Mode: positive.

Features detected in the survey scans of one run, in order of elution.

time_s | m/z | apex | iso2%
393 | 274.656 | 1.7e4 | -
393 | 399.176 | 9.6e3 | -
393 | 383.406 | 9.5e3 | -
393 | 406.274 | 2.0e4 | -
393 | 581.307 | 1.1e4 | -
394 | 361.234 | 1.8e4 | -
394 | 465.282 | 1.6e4 | -
394 | 411.093 | 1.4e4 | 22
394 | 637.264 | 7.8e3 | -
394 | 112.978 | 6.9e3 | -
394 | 97.992 | 2.2e4 | -
394 | 143.996 | 9.7e3 | -
394 | 621.298 | 8.0e3 | -
394 | 184.002 | 6.2e3 | -
394 | 342.336 | 9.3e3 | -
396 | 252.643 | 3.3e4 | -
396 | 466.549 | 1.1e4 | -
396 | 461.234 | 2.7e4 | -
396 | 448.319 | 1.4e4 | -
396 | 518.324 | 6.9e3 | -
396 | 244.651 | 6.2e3 | -
397 | 488.310 | 3.5e4 | -
397 | 725.555 | 2.2e4 | 14
397 | 504.282 | 1.9e4 | -
397 | 484.294 | 1.1e4 | -
397 | 780.546 | 6.7e3 | -
397 | 272.642 | 1.7e4 | -
397 | 501.228 | 1.7e4 | -
397 | 365.303 | 1.2e4 | -
397 | 565.254 | 7.1e3 | -
397 | 506.554 | 6.7e3 | -
397 | 502.262 | 6.4e4 | -
397 | 414.357 | 5.3e4 | 5
397 | 528.310 | 2.1e4 | -
397 | 292.300 | 2.0e4 | -
397 | 440.409 | 9.6e3 | -
397 | 270.609 | 9.2e3 | -
397 | 441.206 | 8.9e3 | -
397 | 810.594 | 6.4e3 | -
398 | 358.368 | 5.5e4 | 4
398 | 464.703 | 4.2e4 | -
398 | 464.817 | 2.0e4 | -
398 | 483.286 | 1.9e4 | -
398 | 443.248 | 1.4e4 | -
398 | 505.313 | 1.3e4 | -
398 | 546.330 | 1.2e4 | -
398 | 592.331 | 8.8e3 | -
398 | 471.284 | 7.9e3 | -
398 | 310.309 | 7.8e3 | -
398 | 273.667 | 7.6e4 | -
398 | 508.607 | 2.8e4 | -
398 | 243.644 | 1.4e4 | -
398 | 482.234 | 1.4e4 | -
398 | 592.326 | 9.7e3 | -
398 | 265.676 | 7.7e3 | -
398 | 525.313 | 2.3e4 | -
398 | 511.280 | 1.7e4 | -
398 | 547.345 | 7.2e3 | -
399 | 548.608 | 6.0e4 | -
399 | 586.326 | 2.3e4 | 11
399 | 632.322 | 2.1e4 | 6
399 | 570.598 | 1.7e4 | -
399 | 548.795 | 1.2e4 | -
399 | 655.328 | 1.2e4 | -
399 | 485.278 | 7.5e3 | -
399 | 285.674 | 1.3e4 | -
399 | 335.637 | 7.8e3 | -
399 | 450.296 | 3.2e4 | -
399 | 468.531 | 1.9e4 | -
399 | 463.214 | 1.3e4 | -
399 | 490.290 | 3.4e4 | -
399 | 253.633 | 2.9e4 | -
400 | 368.352 | 3.9e4 | -
400 | 369.352 | 2.2e4 | -
400 | 81.520 | 2.0e4 | -
400 | 736.482 | 8.0e3 | -
401 | 274.656 | 7.6e4 | -
401 | 510.585 | 3.7e4 | -
401 | 594.305 | 1.7e4 | -
401 | 473.263 | 8.0e3 | -
401 | 316.630 | 7.5e3 | -
401 | 316.636 | 6.7e3 | -
401 | 488.358 | 2.2e4 | -
401 | 594.310 | 1.7e4 | -
402 | 506.326 | 3.1e4 | -
402 | 692.457 | 7.9e3 | -
402 | 252.643 | 7.8e3 | -
402 | 305.269 | 7.4e4 | 4
402 | 349.295 | 6.8e4 | -
402 | 394.350 | 1.1e4 | -
402 | 345.195 | 1.1e4 | -
402 | 389.221 | 7.1e3 | -
402 | 722.503 | 6.6e3 | -
402 | 366.321 | 6.2e3 | -
403 | 350.325 | 3.4e4 | -
403 | 151.096 | 1.4e4 | -
403 | 343.224 | 1.1e4 | -
403 | 150.100 | 8.4e3 | -
403 | 454.326 | 2.3e4 | -
403 | 228.233 | 4.3e4 | -
403 | 464.536 | 2.9e4 | -
403 | 245.635 | 1.6e4 | -
403 | 496.345 | 7.4e3 | -
404 | 474.294 | 1.8e4 | -
404 | 678.479 | 8.3e3 | -
404 | 490.265 | 7.7e3 | -
404 | 648.433 | 7.1e3 | -
404 | 447.219 | 7.0e3 | -
404 | 452.530 | 6.3e3 | -
405 | 634.450 | 1.0e4 | -
405 | 426.357 | 9.2e3 | -
406 | 142.977 | 1.7e4 | -
406 | 110.008 | 1.1e4 | -
406 | 496.341 | 7.4e3 | -
406 | 590.425 | 1.1e4 | -
406 | 255.945 | 6.2e3 | -
406 | 494.325 | 3.7e4 | 19
406 | 123.040 | 8.1e3 | -
406 | 184.002 | 6.9e3 | -
407 | 61.008 | 6.4e3 | -
407 | 214.918 | 2.0e4 | -
407 | 492.343 | 1.8e4 | -
407 | 546.400 | 1.1e4 | -
408 | 536.375 | 7.1e4 | -
408 | 512.309 | 1.9e4 | 10
408 | 287.662 | 1.2e4 | -
408 | 264.644 | 1.2e4 | -
408 | 167.013 | 8.3e3 | -
408 | 536.370 | 6.8e4 | -
408 | 534.391 | 2.8e4 | -
408 | 158.027 | 2.4e4 | -
408 | 485.233 | 1.3e4 | -
408 | 558.350 | 1.2e4 | -
408 | 528.278 | 7.9e3 | -
408 | 214.090 | 3.8e4 | -
409 | 502.374 | 7.2e3 | -
409 | 532.383 | 3.9e4 | -
409 | 343.286 | 7.1e3 | -
409 | 463.301 | 6.3e3 | -
410 | 419.277 | 6.8e3 | -
410 | 507.279 | 6.8e3 | -
410 | 375.250 | 6.2e3 | -
410 | 476.310 | 9.0e3 | -
410 | 454.328 | 7.1e4 | -
410 | 313.273 | 8.8e3 | -
410 | 472.398 | 8.0e3 | -
410 | 246.643 | 7.9e3 | -
410 | 478.327 | 6.5e3 | -
411 | 360.361 | 1.4e4 | -
411 | 474.294 | 4.1e4 | -
411 | 245.635 | 3.1e4 | -
411 | 452.530 | 2.7e4 | -
411 | 447.218 | 1.5e4 | -
411 | 280.300 | 8.0e3 | -
411 | 574.388 | 2.7e4 | -
411 | 596.369 | 8.4e3 | -
411 | 346.270 | 8.0e3 | -
412 | 450.357 | 6.5e4 | -
412 | 428.749 | 2.7e4 | -
412 | 324.289 | 1.2e4 | -
412 | 391.283 | 7.6e3 | -
412 | 428.851 | 7.3e3 | -
412 | 496.375 | 2.1e4 | -
412 | 494.360 | 9.4e3 | -
413 | 261.140 | 2.1e4 | -
413 | 520.271 | 4.7e4 | -
413 | 482.549 | 3.7e4 | -
413 | 477.230 | 3.4e4 | -
413 | 501.299 | 1.2e4 | -
413 | 566.278 | 9.6e3 | -
413 | 518.255 | 9.3e3 | -
413 | 440.373 | 8.7e3 | -
413 | 538.246 | 8.5e3 | -
413 | 310.310 | 7.5e3 | -
414 | 522.321 | 1.1e4 | -
414 | 184.073 | 1.6e4 | -
414 | 562.326 | 1.6e4 | -
414 | 631.330 | 9.3e3 | -
414 | 506.359 | 7.9e3 | -
414 | 487.278 | 7.2e3 | -
414 | 290.669 | 6.8e3 | -
414 | 546.593 | 6.4e3 | -
415 | 104.106 | 5.1e4 | -
415 | 524.607 | 3.8e4 | -
415 | 608.324 | 2.1e4 | 6
415 | 490.329 | 1.6e4 | -
415 | 476.371 | 1.3e4 | -
415 | 454.605 | 1.3e4 | -
415 | 323.639 | 7.8e3 | -
415 | 240.099 | 7.3e3 | -
415 | 282.673 | 6.4e3 | -
415 | 788.612 | 8.1e3 | -
416 | 91.505 | 8.8e3 | -
416 | 312.363 | 7.7e3 | -
416 | 125.084 | 6.2e3 | -
416 | 627.534 | 6.2e3 | -
417 | 400.273 | 6.6e3 | -
418 | 478.329 | 2.3e4 | -
418 | 309.204 | 1.3e4 | -
418 | 140.998 | 1.2e4 | -
